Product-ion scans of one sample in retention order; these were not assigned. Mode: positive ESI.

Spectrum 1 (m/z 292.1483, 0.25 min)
69.050	3;
80.935	4;
83.048	4;
85.104	4;
86.082	3;
112.070	7;
113.069	3;
116.051	13;
118.066	100;
119.071	12;
119.980	4;
128.054	5;
130.072	8;
140.042	7;
158.066	5;
162.028	4;
175.089	24;
176.037	4;
176.096	4;
177.045	3

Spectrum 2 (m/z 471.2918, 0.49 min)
79.886	5;
120.083	5;
129.101	22;
130.051	6;
132.099	14;
147.076	29;
148.082	5;
152.031	5;
159.032	5;
166.084	5;
169.093	5;
182.082	5;
209.136	10;
210.134	5;
211.170	6;
226.045	8;
227.098	20;
235.118	5;
244.128	100;
245.132	11;
257.083	5;
269.119	5;
287.077	5;
304.158	7;
308.203	6;
370.081	6;
378.163	5;
469.192	8

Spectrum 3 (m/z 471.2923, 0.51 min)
84.043	12;
86.099	8;
120.082	11;
129.102	19;
130.047	10;
132.103	7;
133.105	7;
137.051	8;
147.076	45;
147.112	9;
159.090	7;
164.057	8;
227.101	10;
230.109	10;
244.128	100;
245.133	14;
253.046	7;
254.160	7;
259.106	8;
260.195	10;
268.054	9;
275.075	7;
291.085	8;
297.277	7;
318.109	7;
342.094	8;
422.425	7;
471.298	9

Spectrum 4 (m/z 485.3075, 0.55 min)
86.096	22;
101.045	9;
110.073	11;
112.079	13;
124.963	9;
127.091	10;
129.102	22;
130.086	20;
131.119	27;
147.111	32;
148.115	12;
208.097	25;
215.132	14;
225.088	9;
225.122	13;
226.155	18;
242.148	14;
244.125	13;
244.164	100;
245.175	14;
276.168	10;
305.128	14;
354.212	22;
355.188	15;
357.230	14;
363.180	13;
424.241	13;
485.311	18

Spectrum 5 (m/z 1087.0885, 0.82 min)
120.083	6;
166.085	41;
167.094	8;
189.070	6;
922.009	100;
922.130	6;
923.018	29;
923.998	7

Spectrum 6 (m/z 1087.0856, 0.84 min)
166.084	27;
227.082	6;
267.080	6;
306.076	4;
433.214	7;
653.585	7;
922.009	100;
922.122	10;
923.010	27;
924.004	11

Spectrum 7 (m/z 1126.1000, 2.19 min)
188.070	30;
189.072	10;
205.094	100;
205.127	13;
206.101	31;
206.148	9;
227.079	21;
250.139	9;
251.111	10;
264.125	10;
280.097	10;
305.779	12;
330.144	10;
367.047	13;
379.192	10;
472.228	11;
503.282	11;
572.676	14;
681.166	12;
714.170	10;
771.360	10;
811.596	10;
860.150	13;
896.236	11;
922.014	43;
931.025	9;
932.342	13;
943.971	10

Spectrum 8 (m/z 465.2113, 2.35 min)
101.137	10;
116.136	8;
118.068	8;
125.070	8;
130.108	8;
132.083	8;
144.081	8;
146.059	32;
159.095	20;
168.182	9;
187.136	9;
188.070	100;
189.072	30;
198.113	11;
200.099	11;
205.097	39;
216.128	8;
218.013	9;
236.118	8;
243.043	15;
245.069	8;
245.121	9;
255.061	8;
256.098	8;
261.055	9;
264.133	19;
276.178	8;
355.654	8

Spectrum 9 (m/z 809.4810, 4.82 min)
136.077	14;
198.122	19;
215.141	15;
226.118	14;
245.122	19;
336.937	19;
344.180	33;
356.167	14;
361.118	14;
385.169	15;
398.219	18;
428.248	17;
448.225	15;
455.261	16;
473.277	100;
474.280	22;
477.796	14;
525.777	14;
569.815	14;
570.218	15;
572.340	22;
573.337	21;
583.321	19;
621.357	15;
638.345	27;
675.181	14;
792.460	14;
807.393	15

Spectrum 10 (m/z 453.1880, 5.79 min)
58.922	4;
91.906	6;
107.090	4;
135.082	7;
136.091	4;
149.009	4;
174.006	5;
196.029	7;
218.948	4;
228.125	5;
261.139	5;
265.980	5;
287.137	5;
290.157	5;
291.082	6;
295.200	4;
297.075	4;
303.122	8;
319.113	14;
319.152	4;
325.043	4;
335.184	4;
345.652	5;
361.171	4;
395.099	5;
435.215	4;
436.186	5;
453.188	100

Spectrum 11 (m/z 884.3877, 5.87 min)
133.063	11;
150.998	10;
175.038	12;
197.129	12;
207.137	14;
255.141	11;
316.190	13;
325.150	11;
361.061	12;
424.315	15;
426.952	10;
427.313	11;
453.190	100;
454.141	10;
454.192	42;
455.005	10;
512.209	12;
534.942	11;
542.944	11;
545.124	10;
552.926	14;
643.813	10;
644.994	13;
660.821	10;
674.350	11;
698.043	10;
715.084	13;
758.243	11

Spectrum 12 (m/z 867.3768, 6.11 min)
437.193	16;
438.194	5;
453.167	100;
454.171	25;
455.167	13;
456.172	3

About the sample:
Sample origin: Veillonella atypica
Acquired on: maXis
Preparation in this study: Bacterial colonies grown on Todd Hewitt Agar, extracted and analysed by LC-MS on a maXis instrument.
Sample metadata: medium: Todd Hewitt Agar
Title: ref Bacteria Firmicutes Negativicutes Veillonellales Veillonellaceae Veillonella atypica RAQ012.mzXML
